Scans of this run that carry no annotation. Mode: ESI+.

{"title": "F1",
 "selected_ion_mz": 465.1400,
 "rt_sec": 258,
 "data": [[79.058, 15], [196.968, 56], [218.985, 16], [231.918, 15], [248.882, 16], [258.022, 59], [261.105, 33], [273.090, 16], [288.997, 22], [290.792, 21], [292.883, 35], [298.096, 32], [305.113, 29], [322.116, 25], [326.862, 14], [339.197, 17], [361.789, 16], [383.124, 64], [383.148, 294], [383.348, 22], [384.148, 64], [385.159, 49], [385.198, 24], [387.136, 22], [393.118, 14], [401.153, 65], [402.996, 26], [404.229, 14], [409.821, 19], [423.142, 46], [424.181, 76], [424.264, 21], [425.085, 30], [425.172, 16], [426.999, 16], [465.143, 1000]]}

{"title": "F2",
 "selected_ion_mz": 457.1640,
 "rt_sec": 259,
 "data": [[73.028, 19], [93.072, 10], [155.077, 12], [195.067, 15], [228.900, 35], [253.169, 12], [258.025, 23], [266.958, 14], [277.028, 12], [282.112, 21], [285.084, 57], [285.098, 188], [286.097, 64], [288.030, 57], [291.998, 10], [293.025, 45], [297.153, 16], [303.003, 21], [308.949, 14], [311.112, 90], [312.099, 11], [314.048, 13], [321.013, 32], [321.030, 16], [330.131, 11], [346.868, 13], [348.116, 14], [367.036, 12], [376.192, 17], [376.957, 12], [377.003, 76], [415.261, 12], [415.396, 12], [442.021, 10], [442.186, 11], [457.169, 1000]]}

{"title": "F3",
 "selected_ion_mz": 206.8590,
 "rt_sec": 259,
 "data": [[84.958, 196], [85.932, 103], [94.972, 107], [96.960, 196], [97.967, 88], [100.958, 88], [102.058, 112], [104.958, 149], [105.065, 89], [111.986, 168], [128.950, 142], [138.959, 100], [138.967, 308], [139.964, 392], [151.070, 107], [155.058, 121], [165.979, 110], [166.959, 1000], [167.062, 117], [167.123, 210], [167.933, 387], [178.084, 149], [182.083, 84], [185.094, 154], [188.068, 126], [190.073, 168], [190.995, 84], [192.099, 84]]}

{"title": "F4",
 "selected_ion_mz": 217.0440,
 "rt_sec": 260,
 "data": [[55.936, 73], [92.902, 87], [94.961, 83], [96.961, 1000], [113.058, 127], [128.953, 92], [129.083, 71], [133.928, 588], [134.927, 87], [135.046, 78], [135.923, 206], [135.933, 248], [137.922, 82], [137.988, 493], [138.983, 73], [141.006, 263], [141.018, 269], [155.066, 187], [155.076, 304], [156.077, 68], [159.995, 122], [173.080, 175], [174.072, 125], [174.963, 227], [175.011, 102], [175.961, 208], [176.064, 68], [178.008, 101], [188.063, 78], [190.057, 102], [201.046, 106], [203.141, 382], [204.085, 85]]}

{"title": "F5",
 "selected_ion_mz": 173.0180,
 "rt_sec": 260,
 "data": [[71.931, 267], [83.046, 85], [84.054, 150], [89.939, 277], [94.968, 442], [101.058, 70], [103.017, 74], [111.045, 302], [112.959, 337], [119.042, 100], [129.067, 91], [130.010, 95], [130.064, 150], [130.965, 614], [131.015, 211], [131.090, 101], [131.925, 70], [131.952, 106], [132.011, 75], [135.014, 85], [135.991, 186], [137.060, 69], [155.070, 1000], [158.001, 141]]}

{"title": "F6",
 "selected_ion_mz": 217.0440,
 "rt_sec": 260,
 "data": [[83.055, 100], [83.087, 77], [89.027, 80], [92.901, 176], [96.961, 915], [97.957, 109], [111.046, 133], [114.973, 87], [120.991, 292], [128.950, 309], [133.926, 362], [135.927, 343], [137.058, 85], [137.912, 118], [137.988, 582], [138.110, 145], [141.007, 133], [155.070, 1000], [159.010, 66], [159.020, 215], [159.997, 241], [173.079, 77], [175.113, 63], [176.020, 150], [178.012, 231], [198.004, 60], [200.066, 63], [201.044, 77], [203.145, 159]]}

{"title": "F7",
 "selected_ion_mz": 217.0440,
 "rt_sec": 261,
 "data": [[83.048, 75], [92.905, 233], [94.971, 190], [96.960, 1000], [109.033, 98], [111.045, 174], [127.073, 85], [128.950, 85], [132.037, 104], [133.925, 658], [134.931, 92], [136.031, 111], [136.925, 66], [137.987, 625], [141.013, 98], [147.054, 108], [155.060, 111], [155.074, 581], [156.072, 139], [162.067, 120], [173.094, 89], [174.952, 69], [176.043, 117], [178.008, 310], [178.022, 169], [179.023, 96], [181.993, 79], [199.154, 70], [200.038, 240], [200.069, 101], [201.042, 348], [203.145, 253]]}

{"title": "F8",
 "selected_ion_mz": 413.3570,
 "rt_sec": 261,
 "data": [[91.053, 82], [97.062, 260], [105.934, 129], [109.063, 332], [109.106, 168], [110.988, 120], [119.855, 129], [126.109, 81], [133.105, 181], [154.086, 99], [159.116, 86], [173.137, 85], [177.128, 179], [185.239, 93], [189.158, 90], [200.151, 254], [213.158, 104], [229.734, 89], [248.004, 80], [255.214, 111], [259.199, 88], [280.281, 92], [300.937, 83], [311.111, 86], [325.682, 110], [331.829, 81], [334.164, 105], [334.840, 130], [340.851, 84], [341.111, 141], [351.072, 251], [373.202, 104], [395.054, 82], [395.362, 1000], [396.364, 175], [398.978, 93]]}

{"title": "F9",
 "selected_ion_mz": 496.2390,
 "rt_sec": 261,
 "data": [[73.026, 79], [111.044, 394], [113.065, 48], [155.071, 986], [159.073, 53], [173.078, 782], [199.095, 57], [217.108, 1000], [218.107, 145], [227.088, 74], [245.104, 89], [289.126, 791], [290.126, 49], [290.138, 52], [309.074, 85], [317.188, 49], [331.048, 75], [350.760, 135], [368.115, 54], [389.183, 174], [394.291, 55], [399.140, 67], [400.957, 61], [407.152, 54], [417.141, 76], [417.163, 59], [420.825, 53], [422.887, 112], [431.196, 48], [437.138, 99], [451.201, 57], [461.188, 63], [461.211, 95], [469.150, 72], [472.125, 86], [496.246, 55]]}

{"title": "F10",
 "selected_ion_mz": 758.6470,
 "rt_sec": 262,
 "data": [[86.099, 84], [89.067, 60], [124.998, 95], [184.073, 1000], [185.077, 65], [213.015, 43], [320.029, 56], [332.140, 52], [374.133, 84], [421.175, 52], [477.228, 60], [480.312, 83], [488.569, 118], [503.927, 91], [549.040, 42], [555.758, 75], [572.977, 82], [584.935, 111], [609.220, 75], [620.260, 49], [649.799, 53], [657.290, 65], [720.239, 61], [729.202, 57], [754.971, 61]]}

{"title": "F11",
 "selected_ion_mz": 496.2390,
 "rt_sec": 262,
 "data": [[111.043, 459], [155.070, 991], [173.081, 1000], [217.107, 762], [218.104, 137], [228.070, 112], [245.103, 698], [258.047, 280], [289.083, 153], [289.129, 588], [302.925, 171], [323.897, 122], [324.004, 112], [326.180, 165], [334.847, 146], [354.860, 141], [370.870, 122], [371.045, 134], [374.948, 131], [375.398, 283], [378.877, 103], [390.170, 178], [393.114, 196], [401.382, 125], [415.801, 206], [433.199, 112], [436.042, 134], [436.095, 165], [439.177, 162], [439.217, 125], [451.090, 128], [452.081, 125], [454.830, 131], [456.703, 146], [458.216, 174], [478.227, 137]]}

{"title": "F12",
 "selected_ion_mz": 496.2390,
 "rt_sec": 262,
 "data": [[83.082, 195], [155.071, 1000], [159.069, 374], [173.079, 517], [175.084, 299], [192.097, 144], [199.019, 207], [217.105, 529], [231.064, 155], [245.103, 397], [281.146, 523], [284.688, 264], [289.135, 178], [294.891, 155], [302.022, 293], [313.032, 167], [345.152, 322], [346.156, 167], [346.859, 213], [361.923, 322], [382.090, 149], [389.178, 323], [391.202, 178], [396.065, 293], [400.076, 236], [414.109, 178], [415.202, 178], [417.141, 305], [417.234, 155], [439.183, 477], [443.182, 155], [455.084, 954], [455.153, 195], [461.061, 230], [461.202, 339], [480.164, 177]]}

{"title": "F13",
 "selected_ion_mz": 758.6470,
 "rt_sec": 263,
 "data": [[86.094, 141], [125.000, 55], [166.058, 160], [184.073, 1000], [185.077, 44], [271.202, 42], [282.049, 118], [317.124, 69], [359.760, 58], [421.194, 54], [442.808, 56], [458.019, 58], [476.549, 160], [477.223, 107], [483.592, 83], [514.398, 45], [519.948, 107], [530.105, 44], [531.785, 44], [561.169, 53], [565.992, 40], [567.245, 48], [577.026, 58], [602.322, 42], [603.673, 42], [623.919, 56], [625.966, 55], [634.090, 60], [655.579, 63], [660.714, 45], [671.618, 44], [693.412, 81], [716.211, 47], [720.832, 75], [725.300, 42], [742.474, 49]]}

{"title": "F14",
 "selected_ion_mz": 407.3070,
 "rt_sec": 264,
 "data": [[139.885, 56], [142.819, 41], [155.992, 42], [157.137, 45], [169.998, 45], [186.927, 53], [191.044, 57], [200.933, 40], [206.240, 55], [207.245, 53], [223.211, 57], [251.183, 63], [281.205, 116], [307.219, 49], [325.193, 306], [326.196, 47], [327.210, 933], [328.210, 213], [341.893, 46], [345.214, 72], [368.236, 1000], [369.222, 117], [369.247, 108], [369.263, 70], [375.300, 106]]}

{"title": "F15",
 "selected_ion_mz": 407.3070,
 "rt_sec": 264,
 "data": [[131.085, 41], [172.083, 46], [243.127, 62], [250.174, 41], [251.080, 101], [251.172, 49], [269.133, 60], [281.209, 74], [284.162, 58], [299.021, 50], [325.187, 145], [325.202, 76], [327.212, 927], [328.214, 112], [345.215, 98], [351.202, 84], [368.235, 1000], [368.273, 66], [369.240, 244], [375.303, 62], [386.248, 54]]}

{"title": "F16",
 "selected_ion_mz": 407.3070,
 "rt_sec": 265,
 "data": [[170.008, 54], [171.117, 45], [227.087, 56], [255.107, 59], [297.166, 43], [308.866, 58], [319.197, 48], [325.193, 144], [325.227, 50], [327.211, 791], [327.260, 46], [328.214, 162], [329.223, 77], [345.222, 175], [345.244, 92], [349.992, 40], [351.214, 43], [368.238, 1000], [369.239, 190], [375.302, 41], [380.114, 66]]}

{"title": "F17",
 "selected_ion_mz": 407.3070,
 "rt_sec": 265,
 "data": [[164.024, 54], [169.093, 68], [225.137, 45], [237.150, 51], [251.180, 56], [276.893, 61], [281.197, 123], [297.162, 66], [299.216, 46], [310.170, 42], [325.196, 232], [327.212, 640], [328.155, 54], [328.213, 165], [345.229, 52], [351.209, 110], [368.236, 1000], [368.272, 80], [369.220, 45], [369.239, 88], [370.228, 72], [375.287, 46], [375.302, 102]]}

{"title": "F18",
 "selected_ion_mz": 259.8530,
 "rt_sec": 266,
 "data": [[60.002, 118], [104.967, 83], [133.002, 1000], [134.994, 108], [136.967, 72], [159.111, 64], [160.961, 240], [168.024, 97], [169.040, 186], [178.962, 126], [186.910, 93], [197.965, 139], [204.939, 78], [204.952, 259], [204.964, 55], [219.057, 262], [221.052, 178], [221.991, 110], [222.962, 97], [231.108, 68], [238.995, 45], [242.081, 62], [242.117, 68], [245.089, 77]]}

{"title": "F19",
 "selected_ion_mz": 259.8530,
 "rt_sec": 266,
 "data": [[74.020, 78], [104.964, 60], [133.002, 1000], [133.081, 57], [134.992, 71], [135.115, 55], [137.962, 105], [148.933, 68], [151.071, 73], [155.075, 63], [157.179, 84], [158.099, 68], [159.024, 217], [160.963, 397], [168.034, 57], [178.964, 387], [180.962, 76], [191.065, 68], [193.052, 52], [203.918, 55], [204.953, 219], [218.016, 65], [218.948, 65], [219.061, 123], [222.105, 78], [222.938, 55], [222.970, 162], [230.049, 55], [234.141, 81], [241.130, 81], [243.086, 102], [244.124, 154], [245.229, 94]]}

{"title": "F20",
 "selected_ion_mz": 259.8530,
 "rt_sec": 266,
 "data": [[110.055, 59], [132.937, 194], [133.001, 1000], [133.998, 58], [134.006, 86], [138.091, 70], [146.075, 87], [159.018, 59], [160.962, 293], [173.990, 56], [176.896, 56], [178.969, 59], [180.970, 59], [181.040, 112], [187.055, 62], [189.046, 56], [197.871, 146], [200.904, 129], [201.916, 93], [204.947, 56], [204.958, 176], [208.070, 56], [209.112, 132], [216.064, 62], [217.996, 81], [218.059, 121], [218.912, 59], [218.963, 65], [219.053, 117], [220.016, 56], [220.110, 67], [222.952, 59], [238.893, 171], [242.189, 59], [246.079, 152], [258.119, 64]]}

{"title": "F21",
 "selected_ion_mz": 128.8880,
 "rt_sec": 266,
 "data": [[68.939, 1000], [116.062, 938]]}

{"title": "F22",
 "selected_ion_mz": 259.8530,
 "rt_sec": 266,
 "data": [[59.963, 79], [112.929, 55], [116.969, 125], [121.011, 53], [127.037, 90], [129.927, 62], [133.002, 1000], [149.059, 59], [149.112, 66], [156.917, 55], [160.962, 143], [167.085, 73], [171.052, 55], [173.072, 92], [178.918, 123], [178.966, 70], [183.918, 103], [185.137, 53], [186.921, 70], [194.072, 51], [200.901, 92], [201.049, 57], [204.945, 105], [204.961, 82], [205.065, 72], [218.075, 55], [219.061, 64], [220.878, 66], [222.000, 64], [222.956, 123], [230.079, 53], [232.134, 68], [233.002, 97]]}

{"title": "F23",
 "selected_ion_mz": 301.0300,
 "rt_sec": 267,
 "data": [[60.018, 240], [65.998, 216], [130.979, 228], [147.122, 404], [154.182, 278], [172.863, 1000], [172.949, 265], [173.870, 526], [182.051, 265], [189.902, 632], [189.914, 552], [190.835, 445], [202.255, 229], [215.911, 273], [217.899, 371], [218.866, 375], [218.926, 496], [223.049, 241], [267.857, 233], [268.146, 299], [282.042, 433], [286.165, 253]]}

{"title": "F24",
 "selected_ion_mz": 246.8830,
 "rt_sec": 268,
 "data": [[94.060, 100], [107.088, 164], [111.045, 84], [123.991, 80], [133.105, 258], [140.066, 87], [142.946, 77], [144.924, 184], [148.990, 110], [159.979, 304], [161.066, 100], [161.908, 164], [166.083, 157], [166.906, 83], [166.961, 84], [168.861, 70], [173.079, 107], [187.915, 164], [187.999, 74], [188.027, 77], [188.906, 1000], [189.908, 137], [194.055, 194], [201.049, 70], [205.902, 67], [206.006, 341], [206.909, 112], [206.917, 258], [206.975, 107], [207.054, 74], [207.921, 90], [209.011, 127], [220.130, 74], [226.910, 107], [230.009, 84]]}

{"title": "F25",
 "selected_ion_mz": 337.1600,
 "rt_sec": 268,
 "data": [[71.085, 477], [81.071, 319], [131.877, 306], [174.992, 747], [217.855, 500], [219.215, 359], [219.898, 344], [228.960, 389], [246.948, 396], [249.131, 404], [254.093, 247], [255.824, 243], [256.096, 244], [258.006, 306], [258.856, 863], [263.236, 508], [266.096, 344], [270.251, 799], [270.314, 299], [271.955, 485], [274.014, 291], [276.196, 262], [276.969, 1000], [285.156, 314], [294.090, 381], [297.124, 291], [298.158, 284], [303.192, 359], [304.150, 306], [312.859, 351], [318.061, 426], [337.163, 520]]}

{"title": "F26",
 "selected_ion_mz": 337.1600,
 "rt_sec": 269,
 "data": [[121.063, 438], [123.120, 302], [146.941, 292], [153.994, 313], [164.094, 677], [201.160, 375], [207.946, 383], [217.942, 250], [221.871, 292], [226.095, 344], [230.937, 263], [235.035, 323], [236.910, 250], [240.095, 334], [251.046, 375], [254.859, 327], [255.082, 521], [255.116, 625], [255.844, 604], [259.060, 250], [265.101, 321], [293.156, 261], [295.152, 302], [299.143, 1000], [299.178, 426], [299.995, 281], [300.172, 448], [306.848, 292], [321.215, 250], [323.018, 281], [325.094, 302]]}

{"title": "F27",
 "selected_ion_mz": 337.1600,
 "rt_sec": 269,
 "data": [[102.015, 346], [121.061, 395], [121.101, 408], [166.025, 926], [168.867, 346], [173.869, 469], [182.182, 420], [198.077, 543], [217.854, 445], [219.861, 358], [221.035, 370], [221.893, 358], [225.013, 419], [226.066, 1000], [231.892, 408], [235.954, 704], [237.105, 432], [237.871, 704], [238.889, 383], [252.931, 432], [252.967, 370], [257.826, 363], [260.955, 346], [261.138, 395], [276.968, 358], [282.070, 555], [290.876, 408], [294.879, 395], [297.059, 424], [297.101, 408], [298.035, 383], [299.138, 420], [302.176, 568], [303.198, 491], [319.184, 395], [321.281, 420]]}

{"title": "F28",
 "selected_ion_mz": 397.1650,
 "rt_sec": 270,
 "data": [[73.030, 301], [121.833, 243], [155.072, 274], [155.081, 319], [195.851, 434], [204.995, 316], [211.150, 223], [217.816, 316], [235.056, 415], [252.937, 237], [255.871, 1000], [262.964, 250], [265.915, 224], [268.861, 684], [268.924, 303], [273.056, 322], [274.196, 428], [289.794, 224], [289.828, 224], [293.142, 204], [296.010, 237], [296.809, 428], [300.275, 217], [304.945, 375], [309.008, 329], [311.840, 211], [319.076, 283], [319.197, 335], [354.099, 257], [356.054, 309], [356.204, 592], [356.237, 405], [357.012, 224], [357.093, 355], [359.029, 257], [382.173, 316]]}

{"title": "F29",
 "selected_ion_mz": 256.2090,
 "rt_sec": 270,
 "data": [[81.073, 152], [88.073, 120], [97.968, 160], [100.024, 272], [102.090, 96], [104.974, 97], [116.981, 212], [118.008, 236], [133.003, 1000], [133.068, 96], [137.966, 116], [141.007, 160], [145.061, 88], [152.939, 104], [159.115, 168], [159.967, 252], [172.121, 144], [173.037, 344], [174.967, 340], [175.965, 248], [176.091, 112], [176.969, 84], [178.053, 136], [180.960, 112], [193.050, 120], [196.901, 180], [200.007, 88], [213.034, 88], [219.025, 88], [221.137, 96], [229.025, 148], [232.117, 84], [246.933, 88]]}

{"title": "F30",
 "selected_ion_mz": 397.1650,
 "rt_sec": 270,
 "data": [[99.047, 333], [135.117, 387], [177.167, 419], [177.945, 365], [204.052, 1000], [221.958, 323], [224.083, 333], [240.080, 560], [245.843, 365], [259.057, 839], [273.121, 634], [276.072, 441], [276.090, 333], [301.056, 323], [304.185, 365], [307.183, 581], [307.275, 333], [312.144, 344], [313.085, 900], [317.842, 602], [318.065, 333], [321.866, 323], [322.879, 344], [340.219, 647], [340.242, 576], [344.205, 398], [354.085, 742], [354.965, 355], [355.120, 614], [355.217, 324], [357.022, 462], [359.053, 462], [359.856, 495], [369.066, 439], [380.332, 452], [382.143, 409]]}

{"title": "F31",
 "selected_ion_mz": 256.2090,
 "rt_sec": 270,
 "data": [[79.057, 91], [105.066, 94], [133.000, 1000], [134.958, 80], [155.035, 77], [156.917, 68], [159.029, 88], [160.917, 145], [166.943, 77], [167.076, 91], [168.946, 85], [170.023, 94], [174.970, 88], [176.933, 279], [176.959, 105], [181.953, 68], [196.961, 80], [200.901, 68], [212.106, 333], [215.078, 102], [215.115, 97], [216.903, 85], [217.950, 86], [219.060, 213], [228.061, 114], [231.116, 236], [238.899, 122], [243.127, 65], [249.881, 71]]}

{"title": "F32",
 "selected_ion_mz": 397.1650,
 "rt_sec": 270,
 "data": [[131.089, 261], [145.102, 307], [184.909, 317], [185.074, 317], [189.161, 280], [190.170, 391], [221.094, 298], [229.882, 335], [254.089, 382], [256.214, 261], [264.824, 875], [281.065, 270], [289.257, 270], [289.785, 494], [291.087, 298], [295.894, 615], [300.971, 289], [309.054, 354], [311.950, 251], [317.023, 280], [317.835, 866], [319.190, 801], [335.210, 251], [338.072, 628], [340.204, 259], [341.223, 270], [348.039, 251], [350.059, 345], [357.243, 251], [358.243, 475], [359.190, 363], [374.262, 317], [378.104, 410], [379.236, 447], [385.776, 289], [397.161, 1000]]}

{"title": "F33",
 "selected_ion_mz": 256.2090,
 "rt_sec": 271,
 "data": [[86.066, 99], [100.018, 59], [130.982, 124], [133.001, 1000], [136.055, 62], [140.070, 71], [152.907, 75], [153.046, 65], [153.095, 75], [156.960, 121], [160.914, 62], [169.011, 118], [170.955, 112], [173.008, 65], [176.930, 168], [176.961, 186], [177.118, 62], [188.054, 75], [197.146, 137], [197.865, 81], [198.148, 71], [198.932, 106], [199.021, 174], [206.041, 298], [215.046, 65], [215.086, 186], [216.893, 78], [217.001, 65], [228.095, 65], [228.127, 71], [231.089, 118], [233.032, 62], [233.908, 90], [237.026, 71]]}

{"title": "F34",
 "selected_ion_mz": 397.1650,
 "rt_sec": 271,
 "data": [[119.091, 435], [142.944, 1000], [145.101, 318], [163.154, 447], [177.974, 365], [184.125, 765], [191.138, 329], [222.994, 353], [227.784, 329], [240.043, 929], [242.851, 353], [243.812, 363], [244.909, 459], [261.138, 329], [261.170, 318], [269.977, 424], [284.948, 353], [299.900, 777], [300.854, 341], [317.009, 329], [317.058, 494], [317.839, 421], [319.200, 329], [320.856, 506], [331.857, 435], [336.058, 329], [341.015, 577], [355.057, 365], [355.180, 330], [355.212, 359], [356.717, 471], [357.134, 565], [357.169, 329], [358.084, 927], [359.258, 412], [360.212, 447]]}

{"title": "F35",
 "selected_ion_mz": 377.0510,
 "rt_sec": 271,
 "data": [[73.030, 161], [93.073, 56], [130.921, 61], [132.079, 79], [137.131, 56], [155.985, 71], [157.045, 268], [157.105, 101], [164.149, 61], [183.112, 57], [195.121, 92], [213.162, 79], [227.175, 85], [251.171, 209], [253.193, 126], [279.206, 53], [280.749, 68], [290.097, 52], [292.934, 95], [293.229, 93], [294.230, 120], [305.064, 1000], [306.072, 89], [306.179, 76], [306.379, 55], [307.243, 147], [309.096, 468], [310.098, 91], [321.074, 95], [325.179, 129], [335.165, 184], [340.241, 102], [361.286, 60]]}

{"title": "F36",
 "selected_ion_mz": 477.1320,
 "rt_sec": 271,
 "data": [[155.071, 12], [157.048, 63], [181.996, 15], [217.110, 12], [257.096, 20], [258.020, 13], [284.853, 12], [294.162, 21], [305.063, 265], [305.186, 38], [306.063, 26], [309.098, 20], [335.201, 14], [365.934, 13], [369.894, 14], [373.968, 13], [395.866, 12], [395.981, 13], [398.145, 11], [405.112, 100], [409.156, 11], [413.074, 30], [431.128, 110], [433.279, 11], [447.469, 13], [477.134, 1000]]}

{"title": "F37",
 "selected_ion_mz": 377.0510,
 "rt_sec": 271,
 "data": [[157.047, 225], [157.098, 81], [171.115, 47], [181.001, 65], [183.123, 57], [193.049, 106], [209.131, 41], [211.147, 74], [238.061, 47], [251.029, 46], [251.180, 117], [252.185, 41], [253.192, 153], [280.104, 49], [293.229, 74], [294.237, 50], [305.063, 1000], [306.071, 74], [307.237, 48], [309.095, 657], [310.089, 62], [310.101, 45], [316.952, 44], [335.162, 77], [336.167, 52], [340.244, 58]]}

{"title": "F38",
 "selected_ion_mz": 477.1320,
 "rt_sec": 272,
 "data": [[155.074, 14], [157.049, 63], [173.085, 33], [194.059, 19], [199.026, 14], [211.948, 17], [236.994, 16], [257.098, 45], [264.009, 13], [292.187, 26], [296.273, 17], [305.066, 211], [325.970, 15], [336.131, 30], [338.301, 22], [349.083, 14], [349.106, 18], [350.868, 44], [353.727, 18], [355.806, 13], [358.369, 33], [358.391, 14], [364.028, 29], [387.174, 38], [395.877, 20], [397.154, 17], [403.299, 16], [405.116, 109], [409.154, 17], [415.419, 14], [429.685, 13], [431.130, 74], [434.169, 17], [439.334, 18], [440.081, 14], [477.136, 1000]]}

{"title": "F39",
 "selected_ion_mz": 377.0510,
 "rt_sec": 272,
 "data": [[69.074, 44], [143.089, 43], [149.016, 47], [157.047, 278], [157.103, 44], [170.106, 45], [172.989, 108], [183.117, 124], [193.051, 149], [201.161, 66], [201.942, 41], [209.132, 48], [213.161, 69], [223.953, 116], [229.109, 43], [237.178, 46], [251.179, 177], [252.183, 163], [253.201, 107], [269.228, 58], [275.203, 42], [293.219, 88], [293.232, 130], [294.050, 58], [294.890, 65], [305.062, 1000], [306.069, 238], [306.186, 44], [307.052, 40], [309.095, 450], [310.102, 171], [335.166, 166], [336.168, 147], [340.239, 44], [361.281, 65]]}

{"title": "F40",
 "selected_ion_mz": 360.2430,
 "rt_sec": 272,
 "data": [[109.097, 48], [113.098, 78], [121.106, 95], [148.122, 111], [160.090, 46], [196.014, 52], [205.192, 51], [217.194, 97], [232.861, 58], [243.217, 53], [245.208, 51], [266.249, 218], [276.881, 71], [278.248, 629], [279.230, 61], [279.246, 99], [280.263, 58], [281.270, 44], [282.138, 111], [288.186, 41], [288.242, 61], [296.258, 1000], [297.253, 95], [297.268, 99], [306.244, 161], [314.269, 652], [315.266, 125], [318.926, 68], [323.071, 148], [323.240, 41], [324.244, 115], [325.254, 43], [342.004, 97], [342.266, 726], [343.193, 41], [343.259, 108]]}

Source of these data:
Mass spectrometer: Xevo TQ MS
Sample: run type: blank
Data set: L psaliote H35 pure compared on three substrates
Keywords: Hyperparasite fungi
MassIVE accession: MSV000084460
